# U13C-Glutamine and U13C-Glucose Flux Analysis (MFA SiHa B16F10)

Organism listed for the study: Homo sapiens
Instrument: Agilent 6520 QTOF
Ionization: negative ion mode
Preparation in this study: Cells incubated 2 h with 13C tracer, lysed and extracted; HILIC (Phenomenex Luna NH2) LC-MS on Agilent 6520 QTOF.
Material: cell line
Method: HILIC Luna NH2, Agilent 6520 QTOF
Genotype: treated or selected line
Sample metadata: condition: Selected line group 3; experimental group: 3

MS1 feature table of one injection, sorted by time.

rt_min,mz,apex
11.07,668.993,1.4e3
11.07,682.841,1.2e3
11.07,766.812,1.2e3
11.09,494.999,1.1e3
11.11,546.912,1.1e3
11.12,820.984,1.2e3
11.14,364.974,1.2e3
11.16,216.018,2.5e3
11.16,591.000,2.1e3
11.17,544.924,2.4e3
11.17,174.052,1.1e3
11.19,248.978,1.5e3
11.19,283.264,1.5e3
11.19,200.053,1.4e3
11.19,407.156,1.1e3
11.21,289.064,1.8e3
11.21,528.960,1.2e3
11.22,814.878,1.4e3
11.24,478.972,1.7e3
11.24,272.107,1.7e3
11.24,764.847,1.4e3
11.24,770.851,1.3e3
11.24,321.132,1.3e3
11.26,177.039,2.5e3
11.26,211.067,2.0e3
11.26,664.875,1.6e3
11.26,466.175,1.3e3
11.26,786.871,1.2e3
11.27,734.877,1.5e3
11.27,770.876,1.4e3
11.27,808.845,1.4e3
11.27,238.077,1.2e3
11.27,314.965,1.1e3
11.29,792.893,3.0e3
11.29,626.916,2.4e3
11.29,628.897,2.0e3
11.29,704.861,1.5e3
11.29,446.964,1.2e3
11.29,648.907,1.1e3
11.29,320.977,1.1e3
11.31,139.044,3.5e3
11.31,956.928,2.2e3
11.31,59.085,1.7e3
11.31,856.960,1.5e3
11.31,716.035,1.4e3
11.31,314.126,1.3e3
11.31,548.952,1.3e3
11.31,407.162,1.2e3
11.31,730.892,1.2e3
11.31,1001.907,1.1e3
11.32,373.011,3.6e3
11.32,423.994,1.1e3
11.34,353.142,1.3e3
11.36,526.979,3.2e3
11.36,599.234,2.4e3
11.36,198.968,1.8e3
11.36,386.941,1.8e3
11.36,768.918,1.7e3
11.36,307.118,1.6e3
11.36,469.227,1.1e3
11.37,510.024,1.6e3
11.37,544.110,1.5e3
11.37,484.088,1.4e3
11.39,820.995,2.4e3
11.39,274.127,2.0e3
11.39,289.062,1.9e3
11.39,202.053,1.8e3
11.39,732.887,1.7e3
11.39,402.992,1.6e3
11.39,234.080,1.6e3
11.39,238.080,1.5e3
11.39,664.883,1.5e3
11.41,380.106,3.5e3
11.41,774.960,2.2e3
11.41,377.185,1.6e3
11.41,797.036,1.5e3
11.41,118.053,1.3e3
11.42,696.983,2.9e3
11.42,462.107,2.3e3
11.42,277.121,2.1e3
11.42,690.975,1.8e3
11.42,762.953,1.7e3
11.42,610.957,1.3e3
11.42,462.269,1.3e3
11.42,449.275,1.2e3
11.42,314.131,1.1e3
11.44,710.895,2.9e3
11.44,291.101,2.8e3
11.44,289.066,2.1e3
11.44,692.954,1.9e3
11.44,211.070,1.7e3
11.44,495.000,1.6e3
11.44,320.084,1.5e3
11.44,172.022,1.3e3
11.44,770.865,1.3e3
11.44,788.849,1.2e3
11.44,318.149,1.1e3
11.46,628.902,2.0e3
11.46,734.876,1.6e3
11.46,449.280,1.2e3
11.46,236.069,1.2e3
11.46,306.149,1.2e3
11.46,447.266,1.1e3
11.46,607.376,1.1e3
11.47,591.010,2.5e3
11.47,428.021,2.3e3
11.47,412.998,1.9e3
11.47,60.018,1.8e3
11.47,471.032,1.6e3
11.47,377.189,1.6e3
11.47,844.955,1.5e3
11.47,299.104,1.4e3
11.47,642.956,1.3e3
11.47,446.970,1.2e3
11.47,600.241,1.2e3
11.47,798.916,1.2e3
11.47,484.990,1.2e3
11.49,143.022,3.4e3
11.49,455.013,2.4e3
11.49,575.995,2.4e3
11.49,235.181,1.8e3
11.49,475.299,1.5e3
11.49,716.922,1.4e3
11.49,848.815,1.2e3
11.49,902.993,1.2e3
11.51,257.050,2.9e3
11.51,668.998,2.8e3
11.51,220.065,1.8e3
11.51,523.941,1.5e3
11.51,770.875,1.3e3
11.51,463.277,1.3e3
11.51,209.070,1.2e3
11.51,551.313,1.1e3
11.52,146.029,3.6e3
11.52,608.978,2.4e3
11.52,634.035,2.1e3
11.52,448.260,2.1e3
11.52,560.972,1.8e3
11.52,630.944,1.5e3
11.52,275.106,1.4e3
11.52,259.112,1.3e3
11.52,461.282,1.3e3
11.52,489.293,1.3e3
11.52,806.961,1.2e3
11.54,192.070,2.7e3
11.54,519.325,1.7e3
11.54,248.976,1.6e3
11.54,711.891,1.3e3
11.54,418.962,1.3e3
11.54,642.963,1.3e3
11.54,605.938,1.2e3
11.54,875.885,1.2e3
11.54,896.871,1.1e3
11.56,792.901,3.5e3
11.56,537.016,2.1e3
11.56,418.915,1.5e3
11.56,286.103,1.3e3
11.56,790.904,1.2e3
11.56,484.996,1.1e3
11.57,874.897,2.6e3
11.57,263.105,1.6e3
11.57,548.954,1.5e3
11.57,786.862,1.4e3
11.57,537.337,1.3e3
11.57,938.967,1.2e3
11.57,566.913,1.1e3
11.59,174.058,2.2e3
11.59,690.980,1.8e3
11.59,389.030,1.8e3
11.59,797.006,1.7e3
11.59,619.016,1.4e3
11.59,739.990,1.2e3
11.59,850.878,1.2e3
11.59,361.191,1.2e3
11.59,582.887,1.1e3
11.59,726.843,1.1e3
11.61,329.987,1.6e3
11.61,856.953,1.6e3
11.61,716.025,1.3e3
11.61,846.845,1.3e3
11.61,434.248,1.1e3
11.61,320.981,1.1e3
11.62,686.931,2.6e3
11.62,598.948,2.3e3
11.62,494.301,2.0e3
11.62,377.188,1.3e3
11.62,793.890,1.2e3
11.62,533.988,1.1e3
11.64,177.035,2.8e3
11.64,291.008,2.5e3
11.64,680.952,2.5e3
11.64,560.968,1.6e3
11.64,389.308,1.5e3
11.64,733.897,1.1e3
11.66,956.925,2.2e3
11.66,814.887,1.5e3
11.66,339.158,1.4e3
11.66,650.889,1.4e3
11.66,778.986,1.4e3
11.66,392.289,1.2e3
